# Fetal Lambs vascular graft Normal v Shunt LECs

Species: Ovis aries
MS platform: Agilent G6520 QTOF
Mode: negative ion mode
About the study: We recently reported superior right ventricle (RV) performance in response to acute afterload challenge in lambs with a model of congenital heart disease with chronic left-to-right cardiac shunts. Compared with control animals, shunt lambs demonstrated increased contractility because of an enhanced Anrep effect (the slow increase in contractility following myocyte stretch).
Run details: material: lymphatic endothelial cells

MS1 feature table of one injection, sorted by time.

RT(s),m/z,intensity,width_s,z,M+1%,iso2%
128,437.166,1.5e3,12,-,-,-
128,869.616,1.5e3,8,-,-,-
129,582.508,4.0e3,16,1,41,-
129,143.035,3.6e3,29,-,-,-
129,437.284,1.8e3,11,1,47,-
129,463.304,1.4e3,14,-,-,-
130,819.606,2.5e3,8,-,-,-
130,415.307,2.1e3,14,-,-,-
130,360.127,1.9e3,5,-,-,-
130,303.229,1.7e3,15,-,-,-
130,353.324,1.5e3,15,-,-,-
130,580.491,1.5e3,7,1,52,-
130,308.295,1.4e3,19,-,-,-
131,596.523,5.7e3,15,1,41,18
131,396.345,5.3e3,13,-,-,-
131,170.080,4.5e3,21,-,-,-
131,331.190,3.8e3,38,-,-,-
131,364.357,3.4e3,16,-,-,-
131,320.132,2.2e3,19,-,-,-
131,335.313,1.8e3,17,-,-,-
131,432.172,1.8e3,15,-,-,-
131,422.225,1.8e3,9,-,-,-
131,594.509,1.7e3,16,-,-,-
131,564.532,1.6e3,17,-,-,-
132,332.124,5.3e3,6,-,-,-
132,534.488,4.5e3,17,1,39,-
132,205.159,3.2e3,18,-,-,-
132,428.336,3.0e3,16,-,-,-
132,572.477,2.3e3,19,1,41,-
132,343.167,2.1e3,12,-,-,-
132,127.049,1.8e3,21,-,-,-
133,459.199,4.0e3,13,1,37,-
133,101.024,2.8e3,35,-,-,-
133,310.066,2.7e3,12,-,-,-
133,224.086,2.6e3,23,-,-,-
133,334.136,1.7e3,7,-,-,-
133,644.597,1.6e3,19,1,57,-
133,219.177,1.6e3,10,-,-,-
133,611.405,1.5e3,15,-,-,-
134,212.087,2.7e3,24,-,-,-
134,538.513,2.1e3,18,-,-,-
134,337.147,1.6e3,9,-,-,-
134,423.254,1.4e3,5,-,-,-
135,156.064,5.6e3,25,-,-,-
135,332.128,5.0e3,12,-,-,-
135,312.160,4.4e3,14,-,-,-
135,192.997,3.5e3,7,-,-,-
135,422.221,2.0e3,21,-,-,-
135,135.044,1.5e3,23,-,-,-
135,237.094,1.4e3,11,-,-,-
136,235.010,4.4e3,9,-,-,-
136,146.082,3.0e3,17,-,-,-
136,271.109,2.7e3,23,-,-,-
136,1040.036,1.5e3,24,-,-,-
137,210.075,3.6e3,27,-,-,-
137,71.014,2.9e3,41,-,-,-
137,646.612,2.5e3,25,-,-,-
137,184.061,2.4e3,12,-,-,-
137,237.090,1.7e3,18,-,-,-
137,317.129,1.4e3,5,-,-,-
138,653.580,2.3e3,9,-,-,-
138,309.143,2.1e3,16,-,-,-
138,148.040,1.6e3,25,-,-,-
139,478.280,3.0e3,22,1,36,-
139,234.041,1.5e3,20,-,-,-
140,408.208,3.0e3,23,-,-,-
140,332.188,1.5e3,7,-,-,-
140,254.899,1.5e3,29,-,-,-
141,295.124,2.0e3,27,-,-,-
141,301.188,1.6e3,11,-,-,-
143,249.017,4.3e3,6,-,-,-
143,165.082,1.6e3,13,-,-,-
143,265.131,1.4e3,6,-,-,-
144,241.085,1.9e3,6,-,-,-
145,412.852,1.6e3,27,-,-,-
146,199.170,1.7e3,24,-,-,-
147,246.075,2.4e3,9,-,-,-
147,184.062,2.2e3,11,-,-,-
148,244.966,3.8e3,130,-,-,-
148,211.133,2.8e3,11,-,-,-
148,246.077,2.2e3,16,-,-,-
148,182.964,2.0e3,81,-,-,-
148,304.986,1.9e3,10,-,-,-
150,302.989,2.7e3,49,-,-,-
152,143.032,2.7e3,19,-,-,-
152,408.860,2.0e3,48,-,-,-
152,339.198,1.9e3,16,-,-,-
152,150.001,1.4e3,20,-,-,-
153,233.154,3.2e3,10,-,-,-
153,115.075,2.7e3,31,-,-,-
153,227.951,1.5e3,17,-,-,-
154,243.062,4.2e3,28,-,-,-
154,187.009,3.9e3,22,-,-,-
154,129.092,1.6e3,28,-,-,-
154,171.102,1.4e3,5,-,-,-
155,300.991,4.3e3,87,1,20,-
155,252.903,1.5e3,44,-,-,-
155,1008.027,1.4e3,36,-,-,-
155,172.954,1.4e3,13,-,-,-
156,1031.978,4.0e3,29,1,30,-
156,202.030,1.8e3,33,-,-,-
157,217.026,5.1e3,8,-,-,-
157,216.925,3.2e3,19,-,-,-
157,997.014,3.1e3,30,1,24,-
157,397.181,2.8e3,9,-,-,-
157,277.197,2.2e3,24,-,-,-
158,291.199,3.5e3,22,1,21,-
158,111.020,3.2e3,18,-,-,-
158,201.111,3.2e3,22,-,-,-
158,276.948,3.1e3,18,-,-,-
158,363.182,2.6e3,30,-,-,-
158,330.177,2.3e3,40,-,-,-
158,196.875,1.8e3,45,-,-,-
158,867.003,1.7e3,24,-,-,-
158,297.241,1.7e3,25,-,-,-
158,339.203,1.7e3,10,-,-,-
158,154.947,1.4e3,12,-,-,-
159,311.163,4.6e3,19,-,-,-
159,137.038,4.4e3,13,-,-,-
159,305.218,3.8e3,19,-,-,-
159,264.160,3.7e3,12,-,-,-
159,265.151,2.7e3,15,-,-,-
159,1033.987,2.2e3,49,-,-,-
159,280.236,2.1e3,18,-,-,-
159,410.854,1.8e3,76,-,-,-
159,295.227,1.8e3,28,-,-,-
160,820.582,5.1e3,3,1,54,-
160,319.230,2.9e3,18,-,-,-
160,804.580,2.7e3,5,-,-,-
160,218.923,2.6e3,18,-,-,-
160,855.979,2.5e3,19,1,23,39
160,194.877,2.4e3,61,-,-,-
160,969.003,2.4e3,21,-,-,-
160,882.998,2.3e3,22,1,42,-
160,849.630,2.0e3,6,-,-,-
160,842.572,1.9e3,7,-,-,-
160,220.922,1.9e3,21,-,-,-
160,994.034,1.8e3,30,-,-,-
160,848.616,1.7e3,7,-,-,-
160,361.015,1.6e3,24,-,-,-
160,1032.981,1.5e3,24,-,-,-
160,925.665,1.4e3,13,-,-,-
160,406.866,1.4e3,47,-,-,-
161,235.182,5.2e3,6,-,-,-
161,875.652,3.8e3,5,1,41,-
161,819.626,3.0e3,6,-,-,-
161,278.945,2.7e3,21,-,-,-
161,192.880,2.2e3,46,-,-,-
161,304.989,2.0e3,28,-,-,-
161,901.665,1.7e3,6,-,-,-
161,795.561,1.6e3,9,-,-,-
161,866.591,1.6e3,3,-,-,-
161,727.993,1.5e3,22,-,-,-
161,840.576,1.5e3,4,-,-,-
162,776.556,5.6e3,8,1,50,56
162,761.576,4.7e3,5,-,-,-
162,611.405,4.7e3,6,-,-,-
162,554.344,3.0e3,4,-,-,-
162,639.434,2.4e3,6,-,-,-
162,580.361,1.8e3,4,-,-,-
163,792.554,4.8e3,8,1,46,-
163,765.530,3.8e3,7,-,-,-
163,742.536,3.8e3,10,1,58,-
163,736.526,3.1e3,8,1,55,-
163,637.419,2.7e3,5,-,-,-
163,625.417,2.2e3,5,-,-,-
163,760.530,1.8e3,6,-,-,-
163,436.863,1.5e3,25,-,-,-
163,727.550,1.4e3,4,-,-,-
164,738.512,2.1e3,6,-,-,-
165,700.530,3.5e3,6,1,51,-
165,720.497,1.9e3,8,1,60,-
165,295.124,1.7e3,17,-,-,-
165,740.523,1.6e3,9,1,63,-
166,318.114,4.5e3,64,-,-,-
166,170.080,2.6e3,30,-,-,-
166,394.193,2.3e3,54,-,-,-
166,744.549,2.1e3,10,1,52,-
166,716.523,1.8e3,9,1,58,34
166,299.144,1.5e3,6,-,-,-
167,388.169,2.2e3,5,-,-,-
167,254.901,1.5e3,15,-,-,-
168,217.007,5.0e3,19,-,-,-
168,243.968,1.4e3,83,-,-,-
169,839.488,5.2e3,7,1,58,-
169,815.490,2.7e3,6,1,51,-
169,489.277,2.3e3,6,-,-,-
170,791.490,3.0e3,5,-,-,-
170,807.520,1.7e3,9,-,-,-
171,263.035,3.0e3,44,-,-,-
172,473.280,4.7e3,5,1,35,-
172,769.506,3.2e3,7,1,56,-
172,256.235,2.6e3,56,-,-,-
173,242.967,5.2e3,130,-,-,-
173,335.225,4.4e3,6,-,-,-
173,351.221,4.2e3,10,1,28,-
173,395.246,3.8e3,7,-,-,-
173,235.033,2.7e3,7,-,-,-
173,439.271,2.6e3,8,-,-,-
173,777.554,1.7e3,10,-,-,-
